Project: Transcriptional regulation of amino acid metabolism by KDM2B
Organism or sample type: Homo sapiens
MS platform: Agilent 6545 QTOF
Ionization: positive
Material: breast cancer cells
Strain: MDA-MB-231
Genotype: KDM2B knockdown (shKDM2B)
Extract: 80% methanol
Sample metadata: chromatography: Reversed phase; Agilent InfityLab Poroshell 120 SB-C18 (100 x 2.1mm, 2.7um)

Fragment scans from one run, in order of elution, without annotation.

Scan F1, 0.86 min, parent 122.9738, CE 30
95.049	999
79.055	782
90.904	722
81.071	722
80.050	685
67.055	464
59.005	330
65.944	311
50.927	298
62.077	278

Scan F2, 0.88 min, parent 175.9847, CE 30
88.022	999
130.033	837
114.957	154
117.980	118
115.964	77
116.972	65
132.967	62
131.036	52
161.009	40
89.026	35
161.969	27
86.007	25
143.959	24
95.017	22
132.028	22
62.991	21

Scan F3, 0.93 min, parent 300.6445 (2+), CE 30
263.146	999
57.071	982
71.086	982
176.091	662
85.102	622
117.074	611
425.200	573
407.191	454
75.027	444
86.061	412
61.011	364
93.037	335
95.017	277
77.006	262
74.061	240
91.057	216
59.032	202
97.047	188
158.081	174
98.061	161
79.022	139
135.083	137
105.074	135
246.121	132
99.063	128
103.058	125
110.061	111
115.058	96

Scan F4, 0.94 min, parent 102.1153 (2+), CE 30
71.074	999
72.082	469
58.066	460
85.089	409
57.058	311
112.113	267
84.081	189
84.960	89
71.575	88
74.097	74
129.139	47
85.591	43
70.066	35
87.068	32
55.055	24
60.045	23
113.116	21

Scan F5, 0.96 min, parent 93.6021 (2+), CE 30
71.074	999
57.058	500
112.113	299
72.082	279
58.066	198
84.081	166
85.089	147
70.066	82
71.575	68
57.560	30

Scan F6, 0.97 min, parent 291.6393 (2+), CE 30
407.191	999
263.146	676
176.091	575
86.061	423
74.061	238
408.190	192
158.081	144
390.163	122
246.121	121
256.134	111
98.061	104
365.167	98
110.061	84
70.106	74
140.070	73
221.124	63
264.149	57
85.029	57
177.095	40
58.066	30
199.077	28
112.076	22
106.009	21
113.838	21
100.076	20
128.071	20
348.137	20

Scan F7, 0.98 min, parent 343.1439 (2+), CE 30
263.146	999
176.092	452
86.061	227
74.061	160
510.196	133
158.081	132
291.143	98
246.121	89
98.061	82
321.154	73
214.139	68
264.149	66
466.207	53
110.061	51
140.070	44
221.124	38
85.029	37
72.848	36
511.202	32
266.073	25
296.231	25
57.071	24
244.782	24
130.054	24
185.428	23
129.304	23
227.083	22
58.066	22

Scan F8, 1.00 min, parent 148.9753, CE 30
84.960	999
105.935	250
111.023	127
55.935	124
123.946	111
102.971	88
72.938	77
106.992	61
71.930	60
85.951	40

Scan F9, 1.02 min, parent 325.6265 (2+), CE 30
263.146	999
176.092	517
74.061	507
371.151	506
179.589	391
186.080	252
303.129	248
98.061	216
333.149	216
158.081	165
206.079	162
192.079	151
140.070	147
215.085	145
372.157	142
182.066	136
214.592	107
407.191	107
173.073	100
110.060	100
200.593	98
86.061	96
246.117	94
215.585	93
70.629	83
60.057	78
169.035	75
195.086	75

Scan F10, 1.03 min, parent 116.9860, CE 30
84.961	999
72.045	120
70.980	56
88.076	48
102.971	41
88.990	35

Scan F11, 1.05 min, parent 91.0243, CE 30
73.085	999
72.082	517
72.938	137
58.999	76
70.998	70
55.936	43
77.009	41
86.025	38
70.066	37

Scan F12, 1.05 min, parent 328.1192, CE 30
214.139	999
98.984	326
215.141	93
232.928	68
218.984	53
214.917	44
300.904	33
250.940	29
174.993	27
299.911	21

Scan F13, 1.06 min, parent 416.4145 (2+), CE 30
71.086	999
85.102	789
119.070	541
303.293	439
117.074	418
77.024	398
359.355	359
388.922	323
95.034	296
75.027	274
72.090	235
93.037	221
285.281	218
135.083	195
373.946	191
137.080	190
99.117	181
133.087	176
317.308	174
86.105	173
69.563	172
304.294	170
302.295	159
374.944	157
90.977	153
370.908	142
127.149	134
113.133	133

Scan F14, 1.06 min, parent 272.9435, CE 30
90.978	999
204.958	35

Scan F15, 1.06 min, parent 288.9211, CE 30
90.978	999
220.933	110
119.085	20

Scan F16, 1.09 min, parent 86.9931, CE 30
86.994	999
68.983	616
70.066	165

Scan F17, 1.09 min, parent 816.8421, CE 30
226.953	999
272.946	538
158.964	335
90.977	308
340.933	105
273.946	61
204.956	44
408.918	41
362.929	25

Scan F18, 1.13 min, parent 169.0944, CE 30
169.096	999
82.946	403
151.049	280
152.032	130
104.953	61
100.918	61

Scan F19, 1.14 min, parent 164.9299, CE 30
164.930	999
62.983	79

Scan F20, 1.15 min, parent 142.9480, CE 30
142.949	999
124.938	921
82.946	345
63.006	255

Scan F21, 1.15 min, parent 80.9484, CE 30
80.948	999
56.033	10
72.089	9
62.953	9
50.026	8
61.020	8
57.996	8

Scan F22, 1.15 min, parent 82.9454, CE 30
82.946	999
71.048	25
57.170	11
71.246	10

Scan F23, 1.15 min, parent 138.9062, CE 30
80.948	999
72.849	34
111.714	34
52.117	29
63.591	27

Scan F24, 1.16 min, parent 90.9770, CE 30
71.696	999
68.158	502
62.431	479

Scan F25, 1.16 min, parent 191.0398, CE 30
191.041	999
173.029	117
72.082	38
62.982	15
148.111	14
51.991	6
188.819	6
55.019	5

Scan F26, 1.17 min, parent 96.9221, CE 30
96.922	999
66.100	38
72.982	36

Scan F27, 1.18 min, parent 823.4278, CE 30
80.948	999
96.922	959
112.896	558
82.946	350
98.919	344
191.040	311
302.828	241
114.894	235
272.796	184
256.821	178
270.800	171
360.787	156
304.827	150
476.705	115
258.819	112
418.746	110
362.785	107
478.701	106
254.823	92
318.805	90
274.791	88
208.891	86
206.895	85
288.767	77
320.800	73
494.677	71
266.849	67
216.924	65

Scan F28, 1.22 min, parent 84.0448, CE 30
84.045	999
56.050	351
57.035	20
71.078	10
55.055	8

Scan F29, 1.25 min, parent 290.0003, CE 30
192.024	999
142.949	676
169.985	219
191.041	218
174.014	104
174.997	59
124.938	50
62.983	42
164.030	41
193.027	25
118.087	22

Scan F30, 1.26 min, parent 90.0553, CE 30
72.082	999
90.055	842
71.069	71
70.066	48
